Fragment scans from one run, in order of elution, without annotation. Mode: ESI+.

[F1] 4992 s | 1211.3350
295.1855 8
383.3555 9
560.5981 25
570.4598 23
572.3571 4
719.4523 5
844.7565 20
901.9804 16
941.3495 9
1098.9585 14
1126.5529 13
1130.3180 21
1149.0377 9
1159.5322 9
1165.4985 14
1176.2766 42
1194.1830 100

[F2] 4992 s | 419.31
98.9305 3
149.0229 25
152.1490 3
195.9750 3
196.7962 3
250.8174 3
272.1205 3
290.0561 3
359.8311 4
360.8374 100
383.9305 3

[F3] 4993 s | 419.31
127.1701 57
141.1871 10
149.1027 12
151.1027 4
261.0706 24
275.1316 100
279.2412 5
289.2300 24
293.2167 26
307.2678 4
321.3359 2
359.2252 6
361.1047 11
361.9394 6
378.3780 5
384.1441 4
401.3860 20
411.3050 5

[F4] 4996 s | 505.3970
309.3395 16
332.3152 13
367.3744 19
370.6868 15
393.3637 15
416.1932 18
417.3664 12
420.0742 15
441.9420 14
444.3149 14
445.2610 18
446.3549 40
447.4211 28
477.1670 13
478.7575 13
487.2944 100
488.0427 82
497.0475 86

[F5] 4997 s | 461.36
85.0824 44
99.1134 49
113.1310 11
141.1118 90
149.0524 10
155.1814 59
167.0791 4
287.2370 2
289.1659 100
302.0231 4
303.1705 81
307.2995 48
320.3404 3
321.2292 33
401.1721 3
403.2251 3
443.4252 4

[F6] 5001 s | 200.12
57.8896 8
71.0208 9
103.0732 28
116.1446 8
123.1057 7
126.1011 9
136.9696 14
141.1048 11
154.1176 41
158.0686 16
159.0730 39
160.0481 4
164.1468 19
165.1334 11
177.1245 7
182.1277 100
183.1469 50
183.8105 7

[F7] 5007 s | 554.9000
270.2950 7
291.1396 3
301.2667 2
367.2130 2
380.2451 2
435.1117 2
469.5134 7
470.3709 3
494.2578 3
497.3642 3
535.8447 3
536.6058 16
537.9202 100

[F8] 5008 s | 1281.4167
356.3115 25
506.1712 31
554.6688 36
645.5309 32
695.4337 18
839.7105 42
950.9369 26
992.1173 35
1028.9366 32
1070.0747 31
1098.2734 48
1207.6201 31
1237.6536 24
1246.7919 56
1251.6300 17
1263.5605 49
1264.5111 100
1272.7920 61

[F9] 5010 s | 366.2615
137.1795 14
173.0232 8
238.1651 8
265.2766 11
282.2188 18
295.2572 9
302.0371 7
307.1563 18
308.0412 15
309.1245 100
310.2695 15
311.2384 11
321.3445 14
322.3787 26
324.8085 14
340.0046 29
348.3492 63
349.3652 88

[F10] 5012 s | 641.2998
137.0715 2
249.2843 7
268.0368 2
284.2810 4
340.1044 18
524.6118 7
622.3904 4
624.1858 100
624.9953 4

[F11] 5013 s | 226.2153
97.1334 3
138.0889 7
140.0692 14
152.1116 11
155.1364 8
156.1284 8
164.1451 9
166.1334 25
167.1852 23
180.2301 100
184.0383 6
185.1338 16
186.1945 7
192.1817 7
194.2030 10
208.1928 80
209.2216 31
210.2395 5

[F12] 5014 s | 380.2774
108.1293 7
173.1848 7
205.2145 6
223.1908 8
224.2263 11
229.2648 7
268.7010 8
289.7677 8
293.3238 12
319.2104 22
321.1640 39
322.3563 45
323.2280 16
334.2629 6
344.1347 41
345.1824 11
362.3416 100
363.2520 51

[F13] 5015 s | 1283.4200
524.3552 27
695.6898 27
871.6227 34
885.8244 59
921.7538 36
951.3151 56
984.1352 24
1030.9164 42
1061.6140 23
1085.3066 36
1095.1188 62
1097.4664 39
1137.3064 25
1199.2081 49
1226.6804 27
1240.3542 40
1265.3610 81
1266.1428 100

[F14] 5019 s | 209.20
139.1289 8
149.0484 100
167.0274 50
191.0168 80

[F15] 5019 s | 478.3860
102.1269 12
108.9355 3
112.8665 3
142.8546 3
167.9929 15
263.9006 7
304.9029 25
322.9129 24
360.8373 30
363.7606 3
387.9878 3
419.8505 100

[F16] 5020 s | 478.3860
168.0037 11
343.3582 6
363.7289 8
383.3655 7
393.7355 10
406.3441 7
407.2705 12
418.1042 17
419.0748 23
420.3050 22
421.1778 19
433.3315 16
436.9299 8
447.3525 12
449.4281 15
460.2381 100
461.3341 36
469.5530 12

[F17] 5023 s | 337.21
120.9193 7
133.0507 8
191.0967 12
199.2454 8
205.2009 15
207.1677 8
238.2200 9
249.3095 12
268.1003 8
273.2753 16
278.2257 8
279.1740 8
280.1925 10
281.1846 9
293.0967 10
295.2628 8
319.3356 100
320.3195 15

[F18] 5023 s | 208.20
100.1117 100

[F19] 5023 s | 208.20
96.0883 7
149.0760 100
166.9778 84
180.2230 55
181.1479 12
182.2288 74
191.0584 50

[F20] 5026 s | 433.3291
99.0865 19
127.1006 74
141.0961 82
148.9637 17
167.0839 5
275.0803 100
289.1155 96
293.2210 26
307.1708 29
321.0432 6
322.9570 4
370.3258 3
375.2759 4
415.3515 10
416.2088 4

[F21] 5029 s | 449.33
82.9463 4
99.1262 36
141.1049 88
142.1442 82
149.0385 10
150.1403 9
288.1312 8
289.1809 43
290.2400 99
291.1904 100
307.3135 12
308.2086 39
309.2396 33
351.3586 5
371.3769 5
373.3326 4
431.3491 22
432.4235 10

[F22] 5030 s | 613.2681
239.2487 25
264.2412 5
323.3972 2
340.0065 13
353.1853 2
357.0959 8
358.1189 4
495.4068 2
496.5070 3
553.4553 4
594.7320 3
595.6288 14
596.2571 100

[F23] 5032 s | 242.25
99.0298 3
115.0653 3
136.1502 7
137.0379 4
149.1889 7
156.1471 7
180.9749 3
182.0324 99
183.0824 30
184.1801 100
185.2070 8
187.1886 4
196.2247 30
198.1847 3
199.9721 21
201.0648 3
224.2301 17
225.0682 15

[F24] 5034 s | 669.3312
295.2299 62
312.3310 3
340.0787 27
436.0421 3
552.6954 19
609.6312 5
650.9218 11
652.2567 100

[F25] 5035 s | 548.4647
178.9747 9
237.2908 8
239.1097 8
270.2581 9
292.2638 11
305.2324 12
306.3727 13
313.3791 13
318.2546 9
412.1426 11
437.2434 8
471.5159 8
475.1022 13
490.5755 39
503.0073 13
530.5508 43
531.4712 100
532.5248 8

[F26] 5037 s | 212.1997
57.9280 25
72.0921 100
117.9199 3
123.1158 8
126.1235 12
135.9568 8
138.1053 13
152.1671 46
154.1840 21
168.2000 3
169.0822 19
171.1423 10
180.2097 4
194.1788 32
195.0972 41

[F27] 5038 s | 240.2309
72.0975 28
97.1256 7
114.0938 6
123.1167 30
124.0812 8
136.0471 14
138.1690 6
144.0129 8
164.1442 13
166.1730 19
181.0707 79
182.0375 96
194.2218 100
199.1497 10
200.2229 8
208.2643 12
223.2521 62
224.0863 22

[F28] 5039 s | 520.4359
208.2306 2
264.2313 21
265.2230 3
278.2689 2
280.1579 9
435.0933 3
447.4998 8
458.5283 6
461.6600 4
462.3642 8
464.2024 4
476.2764 3
485.4218 3
490.5548 6
502.5720 100
503.4788 34
504.4505 2
512.6501 4

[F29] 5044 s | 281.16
127.8386 12
149.0226 72
150.0260 100
151.0273 97
154.8677 11
230.1394 11
249.9481 11
281.1602 33

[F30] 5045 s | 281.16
149.1794 9
150.1183 11
151.0774 12
182.1018 2
205.0938 19
206.1002 35
207.1082 100
245.2735 7
263.2041 12

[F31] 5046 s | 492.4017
224.1125 9
270.2107 17
289.1871 8
349.3037 14
377.3698 7
394.9348 10
433.2079 14
434.3866 18
436.3472 9
447.4405 100
449.3450 7
454.0000 8
462.7741 8
474.5362 70
475.4545 39
476.4856 10
477.9365 8
484.1110 26

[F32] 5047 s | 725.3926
151.1204 5
333.4127 26
340.0145 18
351.3342 100
361.2975 8
364.2344 37
365.3318 20
608.7491 42
627.6360 18
635.2779 5
652.0806 5
665.8342 21
666.5956 44
667.5966 17
689.5500 5
706.6585 20
707.6187 32
708.3561 37

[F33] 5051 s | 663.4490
439.2015 13
495.2635 100
551.3262 79
607.3883 25
663.4501 2

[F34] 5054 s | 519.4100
179.1515 27
255.2324 20
297.3499 14
305.8055 18
365.3311 14
379.8093 18
407.2845 15
425.5032 14
432.4269 29
445.4705 52
460.4918 24
461.5208 43
463.3440 21
492.4702 39
501.5285 100
502.5312 97
503.2831 18
511.4303 15

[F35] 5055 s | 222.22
111.1083 14
149.1164 33
152.1878 17
161.9981 25
163.1183 5
181.1287 21
182.1215 100
204.2586 81
205.1872 47
220.2702 7

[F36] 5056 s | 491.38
167.1239 23
255.2630 25
270.2383 55
283.3286 26
307.1742 26
333.1209 30
347.1072 35
373.1856 31
391.3648 24
405.9629 46
432.1444 51
435.3121 75
455.6718 25
464.4694 47
473.4476 100
474.3001 36
480.3082 30
482.7541 36

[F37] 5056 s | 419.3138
91.8676 2
104.8870 2
149.0229 19
324.3440 2
360.8374 100

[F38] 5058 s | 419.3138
141.1414 11
149.0841 11
261.2271 21
271.0130 3
275.1696 100
279.0818 6
289.2215 14
293.2419 15
307.2213 9
335.0909 5
356.2052 3
360.6867 3
362.3052 3
363.2036 12
378.1869 5
391.3752 4
401.4199 19
402.3850 8

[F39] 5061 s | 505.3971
213.2456 15
280.1378 15
291.2211 14
319.2261 25
373.3421 17
387.3047 35
396.0235 25
421.1721 18
429.2620 27
439.2707 14
445.3513 24
446.3295 34
447.4688 28
461.4737 14
484.1311 19
487.3738 100
488.4867 51
497.1733 58

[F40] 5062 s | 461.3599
83.1041 12
85.1028 38
97.1331 4
99.0743 55
113.1386 10
141.0577 97
149.0049 13
155.0717 70
167.0901 3
289.1057 100
303.0664 85
307.2395 46
321.1499 43
403.2042 5
443.3478 3
453.0672 3

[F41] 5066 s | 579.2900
301.1278 100
519.2416 3
561.5637 2
562.7654 26
570.1733 2
571.0291 4

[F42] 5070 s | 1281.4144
603.1062 43
654.8264 60
720.7890 95
914.0626 38
935.1091 82
994.6131 47
1044.7294 47
1070.9036 49
1083.7235 43
1179.9933 33
1182.7869 39
1207.8887 37
1209.4520 97
1216.1489 87
1222.7159 83
1224.4346 87
1263.5247 100
1264.3710 45

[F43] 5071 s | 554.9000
270.2845 4
300.8701 2
333.6999 2
355.7037 3
415.4738 2
437.2394 3
470.3111 8
481.2722 2
494.3662 3
495.5632 3
498.2640 4
509.7410 2
519.3715 4
531.5009 2
536.5172 14
537.8272 100
538.4943 3

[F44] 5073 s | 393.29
71.0772 16
114.1430 16
149.0898 40
150.0149 54
150.9522 21
168.0712 9
169.1324 8
207.1252 7
263.2613 24
279.3423 16
280.3255 43
281.2166 87
294.3378 12
333.2608 10
335.3848 13
357.2552 14
375.4228 17
376.3212 100

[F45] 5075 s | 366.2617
179.2227 12
183.1752 8
225.2244 11
226.2768 13
230.0266 7
256.1901 7
279.2565 11
295.3684 33
304.2016 16
306.7048 53
308.3711 30
309.0325 67
310.3372 19
320.3973 21
322.3934 90
324.3085 16
340.1555 20
348.4257 100

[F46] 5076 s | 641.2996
249.2701 2
267.2394 46
339.9796 23
340.9951 2
439.3207 3
524.7023 4
581.4816 3
596.7447 2
621.5898 2
623.3835 18
624.2444 100

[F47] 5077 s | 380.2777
82.9709 14
142.1392 13
167.1991 14
175.1446 13
250.0413 16
265.0153 16
268.0321 29
277.2494 34
280.3004 15
295.1542 15
321.2840 16
322.1471 45
337.0998 18
344.2795 18
345.2336 20
362.4322 100
363.3487 81
372.0275 34

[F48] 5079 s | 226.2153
86.9337 4
97.0469 5
113.1120 3
123.1410 15
128.1351 4
148.1249 8
151.1929 3
152.1186 8
166.1816 44
180.1459 62
185.0638 22
186.2338 4
192.1518 9
193.1754 30
194.0275 5
208.1960 100
209.2588 55
210.1575 3

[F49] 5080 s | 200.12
86.1194 12
103.1375 54
123.1585 7
137.1593 12
142.1306 10
154.1480 50
159.1088 43
160.0881 13
168.1675 19
182.0633 40
183.1476 100

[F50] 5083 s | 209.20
139.1701 7
149.0346 100
167.0428 59
190.9254 83

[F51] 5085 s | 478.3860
102.1272 10
103.1300 3
109.0838 3
116.0530 3
124.1350 3
147.9166 3
167.9927 14
184.8033 4
248.8351 3
263.8998 8
284.9366 3
304.9031 22
322.9130 24
346.9196 3
360.8372 40
376.1421 3
418.8533 4
419.8500 100

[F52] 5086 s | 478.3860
168.1418 12
279.9039 7
347.2766 9
377.2723 14
394.3456 10
415.1121 16
419.0959 23
420.2576 32
421.3284 28
433.4419 35
436.4660 9
437.2189 10
446.2598 11
447.5481 12
451.2283 7
452.5107 6
460.5055 100
461.3692 30

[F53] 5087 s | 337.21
119.0563 15
171.1214 17
207.0411 15
220.1839 12
224.2523 11
235.1812 9
237.1757 8
238.2719 8
249.2506 26
253.2897 9
273.2388 7
277.8149 13
281.1749 15
297.1732 12
309.2425 14
310.8999 9
319.3226 100
320.2932 14

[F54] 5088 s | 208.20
100.1114 100

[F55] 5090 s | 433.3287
85.0950 52
127.1718 78
141.1148 95
148.9746 29
167.0845 3
274.2318 13
275.1790 100
289.2533 82
293.1576 30
307.1786 37
320.9760 9
323.1272 4
349.0759 2
374.1182 2
375.1558 4
415.5055 8

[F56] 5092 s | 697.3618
305.3292 21
323.3344 100
340.0721 28
367.3862 7
426.2004 4
541.7994 5
550.4895 4
552.7764 6
580.7263 14
599.6040 9
613.1488 8
637.5786 8
639.2968 5
641.7951 4
653.4572 6
679.0260 19
679.8696 44
680.4953 90

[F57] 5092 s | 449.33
99.1349 32
141.1062 81
142.1716 85
143.1856 17
149.1056 5
150.0870 4
151.0764 5
253.2911 3
289.0636 27
290.1537 89
291.2305 100
307.0879 6
308.1893 23
309.1952 33
337.3828 5
352.4056 4
376.3451 4
431.3648 15

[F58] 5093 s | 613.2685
209.2148 3
221.1744 5
239.2886 34
313.1317 2
340.0392 18
355.0996 3
356.0226 5
357.1339 8
358.2100 3
474.1970 3
481.3086 4
528.2659 4
553.4526 3
555.0939 4
578.6146 2
586.5972 4
595.0400 12
596.1303 100

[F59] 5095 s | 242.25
134.1469 2
143.0316 43
156.1927 8
180.7823 6
181.9576 61
183.0750 34
184.1696 100
196.2246 16
198.1475 4
200.0797 3
201.2097 2
224.2259 15
225.2406 14

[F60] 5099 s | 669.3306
277.2682 6
295.2092 73
311.3721 2
339.9377 22
550.8406 2
552.6956 11
650.2534 2
652.1501 100

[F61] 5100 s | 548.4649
270.2878 20
293.1208 16
311.3126 18
323.2357 17
341.2383 20
385.3603 17
409.1128 23
447.3224 28
461.4048 26
464.1899 17
475.3473 36
489.3035 21
490.3675 46
503.0415 21
513.3211 27
530.5279 100
531.4674 88
532.1227 17

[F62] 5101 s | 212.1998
72.0845 100
123.1133 20
124.0868 3
137.1653 2
138.1253 3
140.1718 7
141.1860 59
152.1878 36
155.1857 24
166.0847 19
170.1495 7
171.1565 3
176.1469 7
180.0818 3
184.2125 4
192.2021 3
195.2144 19

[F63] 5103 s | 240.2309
72.0928 14
141.1152 18
145.9045 6
152.1149 8
155.1734 10
169.0823 29
179.1129 11
180.1551 41
181.1312 100
182.1061 67
183.2293 7
194.2391 49
198.1786 7
199.1708 12
200.1374 3
222.2069 61
223.2372 69
224.1708 5

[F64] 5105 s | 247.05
124.0913 56
177.1519 4
186.9752 100
205.0043 12
229.1894 9
230.1357 22

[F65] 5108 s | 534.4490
296.3280 29
305.3723 11
306.2817 15
313.2029 11
362.7385 11
415.7589 14
448.4142 20
473.9458 80
474.8931 36
476.3174 34
481.2346 10
488.8582 14
498.3824 17
499.2329 12
506.5381 12
516.4781 100
517.2829 52
518.3573 53

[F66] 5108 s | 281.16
109.1341 10
149.0231 53
150.0263 100
151.0279 86
161.0492 13
177.8637 12

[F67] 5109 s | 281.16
149.0311 6
150.0475 11
151.0001 16
165.1694 3
167.1064 2
204.9822 21
206.0611 44
207.0784 100
221.1307 3
245.1488 4
246.1359 2
263.1743 23
264.2717 8
265.2382 2

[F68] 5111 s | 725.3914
195.2191 6
340.0290 24
351.3872 100
361.3334 10
364.4108 33
365.3843 30
542.5279 8
594.5858 9
608.9034 37
627.5395 13
628.3134 6
666.6257 65
682.6991 12
690.7977 9
707.6677 76
708.4211 73
709.4739 7
717.4623 10

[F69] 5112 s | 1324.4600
309.2889 41
338.2429 31
365.4515 50
673.8292 48
680.9800 41
713.4487 81
853.3254 71
868.4870 37
1069.4375 41
1075.3258 69
1174.5181 39
1239.7216 61
1266.5402 54
1275.4973 80
1287.6523 100
1305.8131 29
1306.6066 42
1307.5833 90

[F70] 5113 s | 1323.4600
607.9824 78
633.8930 52
667.6936 35
694.6977 63
972.0560 32
1051.1406 45
1157.5131 33
1179.5598 47
1207.5442 40
1233.9725 62
1238.6438 37
1262.7496 48
1263.8875 100
1268.5466 51
1277.4637 51
1282.0895 87
1305.6989 71
1306.6376 36

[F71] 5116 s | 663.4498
439.2013 12
495.2633 100
551.3261 77
607.3882 23
663.4496 3

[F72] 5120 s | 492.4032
254.0759 13
264.2413 13
270.2052 24
307.2258 19
354.9779 13
357.2679 15
407.4403 17
410.0887 13
432.4510 25
434.2955 18
435.2888 22
447.3142 71
459.3781 12
474.3742 100
475.3628 39
476.7219 13
483.5400 29
484.3281 15

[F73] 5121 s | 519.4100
181.1842 11
263.1008 9
281.2240 10
305.3193 10
319.7296 11
383.2595 16
407.3546 11
435.5287 18
445.3455 17
449.5065 17
459.3684 34
461.1799 25
478.4196 12
485.0181 16
492.7866 19
501.4922 100
502.5685 46
503.2792 21

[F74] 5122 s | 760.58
184.0421 100
504.2234 5
505.1848 2
575.6000 2
606.6816 3
619.7153 4
702.5938 3
703.4702 2
718.9944 2
742.9008 5
743.5781 7

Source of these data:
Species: Homo sapiens
MS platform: LTQ Orbitrap Velos
Study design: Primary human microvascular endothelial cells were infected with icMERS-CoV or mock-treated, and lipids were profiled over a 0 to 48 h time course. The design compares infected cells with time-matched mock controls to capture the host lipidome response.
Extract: MPLEx chloroform phase (lipids)
Time: 0 h
Material: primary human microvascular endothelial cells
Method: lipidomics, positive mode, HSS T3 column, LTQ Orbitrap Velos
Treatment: icMERS-CoV infection
Project: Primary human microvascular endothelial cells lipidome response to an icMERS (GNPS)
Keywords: omics, lipidomics, MERS-CoV
Repository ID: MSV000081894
